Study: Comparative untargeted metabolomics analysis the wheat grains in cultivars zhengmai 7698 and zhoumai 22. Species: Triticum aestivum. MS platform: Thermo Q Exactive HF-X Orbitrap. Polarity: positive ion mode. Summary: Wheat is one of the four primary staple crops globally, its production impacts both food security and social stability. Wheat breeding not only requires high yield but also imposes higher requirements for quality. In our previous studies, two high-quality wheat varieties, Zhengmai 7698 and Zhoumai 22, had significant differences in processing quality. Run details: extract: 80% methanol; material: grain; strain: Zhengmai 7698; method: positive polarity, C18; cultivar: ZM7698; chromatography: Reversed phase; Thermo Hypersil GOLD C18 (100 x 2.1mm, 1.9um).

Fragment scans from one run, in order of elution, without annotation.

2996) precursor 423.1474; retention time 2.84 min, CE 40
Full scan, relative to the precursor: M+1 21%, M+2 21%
[188.9355, 4], [215.9762, 10], [216.0025, 34], [300.9636, 13], [423.1476, 100]

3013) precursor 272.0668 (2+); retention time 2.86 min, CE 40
[55.9350, 17], [57.0341, 15], [73.0290, 17], [85.0288, 20], [97.0288, 18], [98.9757, 22], [110.0127, 17], [119.0177, 18], [146.0227, 19], [158.9967, 19], [170.9969, 21], [176.0235, 18], [182.0337, 42], [191.0391, 88], [200.0435, 36], [203.8833, 16], [213.9231, 14], [216.6356, 43], [216.8908, 16], [219.0181, 17], [258.9016, 15], [272.0656, 100]

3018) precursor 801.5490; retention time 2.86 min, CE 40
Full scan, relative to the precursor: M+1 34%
[65.8972, 8], [72.8898, 8], [131.0136, 7], [214.1713, 20], [214.1972, 100], [300.9647, 33], [381.8232, 8], [801.5470, 13]

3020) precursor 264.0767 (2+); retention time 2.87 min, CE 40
[55.9350, 18], [72.9376, 19], [97.0285, 9], [122.0715, 100], [144.0475, 31], [155.0194, 9], [183.0500, 10], [190.8723, 12], [191.9714, 9], [206.8869, 9], [208.8833, 22], [216.7867, 20], [216.8279, 10], [219.8758, 12], [220.8817, 10], [221.5625, 18], [221.5835, 10], [226.8933, 18], [236.8784, 15], [236.9894, 10], [245.0506, 12], [300.9637, 10]

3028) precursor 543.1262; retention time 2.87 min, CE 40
[202.8112, 11], [300.9685, 67], [381.0832, 17], [420.0916, 10], [543.1327, 100]

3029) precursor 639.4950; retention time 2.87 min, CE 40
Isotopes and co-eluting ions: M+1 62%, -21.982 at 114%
[221.9668, 15], [300.9499, 20], [300.9812, 30], [639.4949, 100]

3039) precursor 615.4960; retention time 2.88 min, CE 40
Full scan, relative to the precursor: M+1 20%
[77.0327, 9], [162.8561, 9], [215.2305, 54], [215.2570, 60], [253.8200, 9], [300.9445, 21], [300.9840, 18], [615.4930, 100]

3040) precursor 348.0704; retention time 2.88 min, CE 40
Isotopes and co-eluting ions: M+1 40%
[84.8793, 3], [97.0288, 7], [136.0618, 100], [149.9590, 4], [214.1511, 55], [214.1764, 7], [272.3294, 4], [295.8033, 3], [300.9615, 16], [348.0710, 12]

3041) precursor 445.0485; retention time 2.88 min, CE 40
[119.0292, 20], [188.9702, 42], [200.9695, 27], [227.1003, 24], [236.9909, 38], [279.0011, 100], [280.0883, 23], [300.9800, 82], [309.0142, 25], [399.0463, 33]

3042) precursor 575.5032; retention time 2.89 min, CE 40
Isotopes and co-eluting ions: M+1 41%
[57.0708, 21], [67.0549, 20], [81.0703, 44], [95.0857, 37], [300.8896, 15], [300.9593, 44], [407.1998, 16], [575.5010, 100]

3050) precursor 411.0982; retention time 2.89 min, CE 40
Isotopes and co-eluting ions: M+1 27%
[143.0195, 23], [155.0181, 14], [185.0300, 17], [216.1180, 100], [245.0511, 51], [249.0464, 11], [275.0607, 14], [300.9536, 26], [300.9915, 10]

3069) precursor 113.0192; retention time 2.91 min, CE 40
[57.9274, 95], [99.0032, 100]

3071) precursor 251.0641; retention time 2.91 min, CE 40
[72.9375, 2], [88.0761, 2], [117.0544, 3], [135.0164, 3], [136.0617, 100], [162.0776, 2], [190.8733, 3], [192.0637, 3], [206.9817, 2], [208.8843, 6], [216.8693, 3], [216.8963, 4], [236.8784, 2], [251.0633, 2]

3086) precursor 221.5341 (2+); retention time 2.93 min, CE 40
[55.9352, 3], [58.0658, 100], [59.0691, 2], [74.0605, 4], [90.9482, 3], [104.1075, 10], [105.9351, 2], [111.0806, 3], [130.0651, 12], [132.0443, 7], [148.0756, 7], [157.0762, 7], [158.0600, 22], [160.0757, 6], [161.9612, 3], [175.0868, 38], [175.9765, 3], [176.0906, 4], [203.0821, 3]

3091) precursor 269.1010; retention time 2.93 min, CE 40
[110.0715, 3], [136.0617, 100], [137.0662, 85], [215.9172, 5], [255.8811, 2]

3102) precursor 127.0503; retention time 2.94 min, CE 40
[69.0342, 49], [105.0040, 48], [117.0399, 100]

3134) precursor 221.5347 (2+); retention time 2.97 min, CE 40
[55.9352, 2], [58.0658, 100], [59.0691, 3], [74.0606, 5], [90.9480, 3], [104.1072, 11], [111.0803, 3], [121.0645, 2], [130.0652, 10], [132.0444, 6], [146.0598, 3], [148.0758, 6], [157.0760, 4], [158.0600, 16], [160.0751, 6], [161.9614, 2], [175.0867, 27], [175.1476, 3], [175.9766, 3], [176.0899, 3], [217.1838, 6]

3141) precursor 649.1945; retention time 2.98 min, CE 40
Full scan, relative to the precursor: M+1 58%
[60.0750, 18], [88.0034, 20], [162.1556, 19], [300.9598, 72], [649.1954, 100]

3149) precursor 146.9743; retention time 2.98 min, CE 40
[52.3359, 36], [56.1476, 42], [64.6618, 43], [72.9379, 49], [97.6012, 47], [119.0490, 100]

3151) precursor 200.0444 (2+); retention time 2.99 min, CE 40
[55.9352, 13], [74.0970, 7], [85.0290, 5], [95.0497, 9], [96.0529, 16], [123.0442, 6], [124.0474, 16], [126.0266, 6], [140.0466, 29], [141.0502, 100], [154.0628, 5], [156.0738, 33], [158.0173, 7], [158.9751, 9], [159.0138, 8], [160.0137, 11], [182.0533, 9], [183.9122, 33], [186.9359, 5], [201.9225, 21], [216.8252, 17], [219.9340, 6]

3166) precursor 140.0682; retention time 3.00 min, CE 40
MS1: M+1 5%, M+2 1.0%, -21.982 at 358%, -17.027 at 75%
[53.4488, 27], [61.3517, 36], [76.7306, 33], [92.8333, 31], [97.0292, 33], [118.5895, 37], [125.0231, 100]

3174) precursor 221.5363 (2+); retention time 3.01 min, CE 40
[55.9352, 3], [58.0659, 100], [74.0608, 4], [90.9480, 3], [104.1075, 11], [105.9348, 3], [111.0806, 2], [121.0648, 3], [130.0654, 6], [132.0443, 2], [148.0757, 7], [158.0601, 8], [160.0763, 6], [163.9767, 3], [175.0871, 14], [175.9765, 4], [202.8959, 3]

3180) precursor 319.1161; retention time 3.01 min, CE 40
[51.8947, 12], [72.9375, 14], [86.0970, 21], [131.9962, 13], [142.0167, 18], [144.0316, 21], [157.0475, 27], [160.0266, 18], [163.0001, 16], [188.0209, 19], [192.9883, 15], [208.8845, 27], [218.8689, 19], [221.0191, 100], [223.0592, 25], [275.1259, 31], [300.9543, 68]

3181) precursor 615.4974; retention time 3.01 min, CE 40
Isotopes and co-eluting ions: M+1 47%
[95.8876, 9], [104.9448, 9], [300.9728, 14], [459.0085, 9], [615.4942, 100]

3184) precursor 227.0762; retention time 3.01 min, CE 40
[55.9351, 33], [84.0813, 29], [130.9819, 11], [144.9974, 13], [167.0705, 8], [168.9252, 7], [169.9334, 7], [181.9326, 4], [183.9122, 100], [184.9698, 4], [185.0291, 10], [185.9281, 7], [186.9361, 6], [187.0449, 5], [196.9203, 7], [201.9227, 50], [203.9387, 10], [209.9283, 7], [212.9651, 4], [213.9221, 13], [219.9330, 13], [227.0742, 4]

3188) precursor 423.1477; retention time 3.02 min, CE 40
[62.9256, 3], [219.9309, 17], [313.3547, 3], [423.1465, 100]

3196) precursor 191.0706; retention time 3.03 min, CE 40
[55.9351, 23], [56.9429, 20], [70.9585, 21], [72.9377, 28], [90.9481, 25], [102.9484, 17], [105.9351, 34], [114.9842, 35], [123.9455, 16], [130.9790, 71], [132.9949, 17], [145.9664, 39], [148.0757, 100], [148.9896, 31], [149.9611, 38], [158.9738, 24], [162.9688, 19], [163.9769, 26], [167.9715, 19], [176.9842, 36], [177.9565, 61], [191.0710, 26]

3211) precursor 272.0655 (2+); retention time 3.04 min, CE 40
[73.0291, 22], [85.0290, 21], [98.9759, 21], [127.0394, 14], [158.9972, 19], [161.0292, 13], [170.9970, 21], [182.0334, 44], [191.0389, 100], [200.0443, 39], [201.0072, 16], [202.9131, 18], [203.8828, 31], [213.9229, 21], [216.4192, 52], [216.8909, 28], [219.0191, 20], [230.9074, 16], [258.9027, 21], [261.0289, 21], [263.0607, 20], [272.0652, 89]

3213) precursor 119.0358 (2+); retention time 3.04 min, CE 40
[55.9352, 10], [56.6836, 4], [56.9430, 67], [62.3793, 4], [62.3826, 5], [68.9829, 4], [72.9378, 62], [74.9533, 40], [86.9533, 4], [90.9481, 100], [91.0546, 5], [97.6603, 4], [102.9483, 7], [104.9635, 17], [105.0032, 5], [106.6367, 5], [108.9586, 9], [122.9744, 5], [136.9531, 19], [142.6608, 4], [216.1309, 47]

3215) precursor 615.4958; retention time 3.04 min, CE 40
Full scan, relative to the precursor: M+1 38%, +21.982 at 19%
[50.9184, 7], [62.0527, 9], [83.0857, 8], [95.0849, 10], [126.1624, 8], [142.1267, 8], [216.0023, 57], [216.0285, 26], [300.9723, 21], [463.8617, 8], [609.5909, 9], [615.4913, 100]
